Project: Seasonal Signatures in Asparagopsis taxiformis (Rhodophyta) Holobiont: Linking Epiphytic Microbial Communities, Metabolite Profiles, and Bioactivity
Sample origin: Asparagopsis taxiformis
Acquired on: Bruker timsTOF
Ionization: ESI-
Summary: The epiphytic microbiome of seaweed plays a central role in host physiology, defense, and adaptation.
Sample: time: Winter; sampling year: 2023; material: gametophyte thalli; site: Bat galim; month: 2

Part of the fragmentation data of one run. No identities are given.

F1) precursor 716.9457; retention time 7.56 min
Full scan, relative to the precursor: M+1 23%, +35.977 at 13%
Large (over 33%): [126.9053]

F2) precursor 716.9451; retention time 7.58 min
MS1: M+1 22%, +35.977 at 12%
Large (over 33%): [126.9051]

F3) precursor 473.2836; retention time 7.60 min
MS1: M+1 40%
Large (over 33%): [473.2819, 126.9052]

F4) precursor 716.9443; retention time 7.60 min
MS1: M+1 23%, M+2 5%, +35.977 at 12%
Large (over 33%): [126.9052]

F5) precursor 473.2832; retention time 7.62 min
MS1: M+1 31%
Large (over 33%): [473.2823, 126.9057]
Medium (8 to 33%): [282.9282]

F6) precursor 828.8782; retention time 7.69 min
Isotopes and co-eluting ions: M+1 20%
Large (over 33%): [126.9048]

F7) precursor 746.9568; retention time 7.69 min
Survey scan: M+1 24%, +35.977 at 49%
Large (over 33%): [126.9052]

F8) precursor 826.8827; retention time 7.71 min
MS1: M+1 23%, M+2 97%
Large (over 33%): [126.9052]

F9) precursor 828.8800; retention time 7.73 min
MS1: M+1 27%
Large (over 33%): [126.9052]

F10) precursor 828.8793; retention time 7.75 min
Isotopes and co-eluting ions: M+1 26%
Large (over 33%): [126.9049]

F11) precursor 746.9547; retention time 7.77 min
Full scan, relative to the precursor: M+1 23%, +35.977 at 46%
Large (over 33%): [126.9052]

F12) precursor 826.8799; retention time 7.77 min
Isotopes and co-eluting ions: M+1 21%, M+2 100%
Large (over 33%): [126.9051]

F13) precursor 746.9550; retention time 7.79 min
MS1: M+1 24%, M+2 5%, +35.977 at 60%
Large (over 33%): [126.9051]

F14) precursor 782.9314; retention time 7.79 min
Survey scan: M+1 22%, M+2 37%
Large (over 33%): [126.9052]

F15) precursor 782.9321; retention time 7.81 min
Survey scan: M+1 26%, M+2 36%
Large (over 33%): [126.9049]

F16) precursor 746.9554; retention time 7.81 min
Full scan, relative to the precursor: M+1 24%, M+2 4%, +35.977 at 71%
Large (over 33%): [126.9051]

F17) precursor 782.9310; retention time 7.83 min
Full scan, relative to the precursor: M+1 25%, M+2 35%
Large (over 33%): [126.9048]

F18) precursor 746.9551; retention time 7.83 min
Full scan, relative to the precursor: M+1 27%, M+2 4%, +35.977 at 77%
Large (over 33%): [126.9049]

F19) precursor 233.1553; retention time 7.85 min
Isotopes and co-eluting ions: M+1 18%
Large (over 33%): [233.1547]
Small (up to 8%): [171.0429]

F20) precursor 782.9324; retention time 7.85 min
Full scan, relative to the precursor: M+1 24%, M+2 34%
Large (over 33%): [126.9050]

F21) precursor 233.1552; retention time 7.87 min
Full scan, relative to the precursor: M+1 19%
Large (over 33%): [233.1547]

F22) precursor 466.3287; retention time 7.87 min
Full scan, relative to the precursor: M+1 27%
Large (over 33%): [407.2619, 126.9037]
Medium (8 to 33%): [408.2698, 389.2492, 276.7899, 171.1514]

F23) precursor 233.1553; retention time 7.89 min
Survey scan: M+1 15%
Large (over 33%): [233.1546]

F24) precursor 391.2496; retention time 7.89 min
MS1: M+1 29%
Large (over 33%): [220.1454]
Medium (8 to 33%): [275.1631, 247.1689, 231.1752, 221.1512, 219.1384]

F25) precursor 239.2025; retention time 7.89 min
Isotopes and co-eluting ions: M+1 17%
Large (over 33%): [239.2029, 221.0670]

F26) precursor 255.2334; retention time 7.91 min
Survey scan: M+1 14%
Large (over 33%): [255.2352]
Medium (8 to 33%): [237.2124]

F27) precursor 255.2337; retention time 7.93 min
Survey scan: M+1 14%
Large (over 33%): [255.2352]

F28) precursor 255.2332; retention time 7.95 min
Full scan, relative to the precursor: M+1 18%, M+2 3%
Large (over 33%): [255.2328]

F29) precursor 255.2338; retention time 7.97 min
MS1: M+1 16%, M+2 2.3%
Large (over 33%): [255.2330]

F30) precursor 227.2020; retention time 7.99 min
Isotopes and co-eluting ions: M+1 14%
Large (over 33%): [227.2016]

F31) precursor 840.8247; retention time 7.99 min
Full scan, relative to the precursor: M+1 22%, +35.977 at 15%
Large (over 33%): [126.9052]

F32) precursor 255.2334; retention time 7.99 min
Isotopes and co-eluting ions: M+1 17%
Large (over 33%): [255.2341]

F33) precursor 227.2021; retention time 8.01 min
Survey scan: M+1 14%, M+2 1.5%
Large (over 33%): [227.2021]

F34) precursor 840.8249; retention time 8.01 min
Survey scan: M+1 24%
Large (over 33%): [126.9049]

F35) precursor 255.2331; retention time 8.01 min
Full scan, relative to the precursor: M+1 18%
Large (over 33%): [255.2339]

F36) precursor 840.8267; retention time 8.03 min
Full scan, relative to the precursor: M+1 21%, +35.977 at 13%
Large (over 33%): [126.9051]

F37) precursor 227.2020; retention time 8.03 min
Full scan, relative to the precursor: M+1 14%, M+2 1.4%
Large (over 33%): [227.2021]
Small (up to 8%): [188.9404]

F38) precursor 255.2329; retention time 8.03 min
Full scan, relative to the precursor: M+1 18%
Large (over 33%): [255.2337]

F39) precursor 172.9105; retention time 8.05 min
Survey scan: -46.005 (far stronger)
Large (over 33%): [136.9377]

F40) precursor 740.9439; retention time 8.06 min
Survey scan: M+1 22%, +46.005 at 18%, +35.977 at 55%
Large (over 33%): [126.9053]

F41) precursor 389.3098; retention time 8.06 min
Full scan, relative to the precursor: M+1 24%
Large (over 33%): [227.2003, 126.9043]

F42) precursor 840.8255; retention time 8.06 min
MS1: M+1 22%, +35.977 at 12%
Large (over 33%): [126.9051]

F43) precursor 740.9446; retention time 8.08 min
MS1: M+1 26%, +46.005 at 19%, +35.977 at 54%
Large (over 33%): [126.9050]

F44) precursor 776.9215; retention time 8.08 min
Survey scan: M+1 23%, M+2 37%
Large (over 33%): [126.9053]

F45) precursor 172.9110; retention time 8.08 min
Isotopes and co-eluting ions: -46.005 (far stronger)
Large (over 33%): [154.9486, 136.9377]

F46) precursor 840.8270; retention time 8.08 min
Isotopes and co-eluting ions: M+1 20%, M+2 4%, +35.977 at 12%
Large (over 33%): [126.9053]

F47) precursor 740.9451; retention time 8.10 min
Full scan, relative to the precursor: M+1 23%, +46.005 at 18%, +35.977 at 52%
Large (over 33%): [126.9048]

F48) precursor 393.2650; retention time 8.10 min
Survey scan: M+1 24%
Large (over 33%): [247.1702, 232.1782, 231.1764, 220.1490, 219.1369, 101.0966]
Medium (8 to 33%): [220.1348]

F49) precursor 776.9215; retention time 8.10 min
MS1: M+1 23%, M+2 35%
Large (over 33%): [126.9052]

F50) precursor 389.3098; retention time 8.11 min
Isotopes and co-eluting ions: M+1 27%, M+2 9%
Large (over 33%): [329.2820, 240.1977]

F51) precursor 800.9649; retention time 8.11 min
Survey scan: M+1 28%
Large (over 33%): [126.9053]

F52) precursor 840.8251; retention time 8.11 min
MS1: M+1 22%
Large (over 33%): [126.9052]

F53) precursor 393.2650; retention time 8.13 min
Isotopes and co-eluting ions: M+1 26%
Large (over 33%): [247.1707, 231.1766, 220.1482, 220.1382, 219.1392]
Medium (8 to 33%): [248.1744, 232.1793, 221.1526, 101.0980]

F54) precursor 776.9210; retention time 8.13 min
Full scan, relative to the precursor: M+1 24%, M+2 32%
Large (over 33%): [126.9054]

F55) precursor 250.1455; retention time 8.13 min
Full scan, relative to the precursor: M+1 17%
Large (over 33%): [250.1438]
Medium (8 to 33%): [188.9408]

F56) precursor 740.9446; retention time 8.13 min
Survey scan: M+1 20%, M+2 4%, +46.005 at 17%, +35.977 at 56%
Large (over 33%): [126.9053]

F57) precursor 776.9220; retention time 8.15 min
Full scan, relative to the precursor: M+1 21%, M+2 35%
Large (over 33%): [126.9054]

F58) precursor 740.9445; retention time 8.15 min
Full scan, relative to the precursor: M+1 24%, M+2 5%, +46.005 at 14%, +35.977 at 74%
Large (over 33%): [126.9052]

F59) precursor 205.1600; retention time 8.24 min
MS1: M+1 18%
Large (over 33%): [205.1602]
Small (up to 8%): [189.1304]

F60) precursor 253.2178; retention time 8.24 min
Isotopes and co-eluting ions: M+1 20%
Large (over 33%): [253.2189]
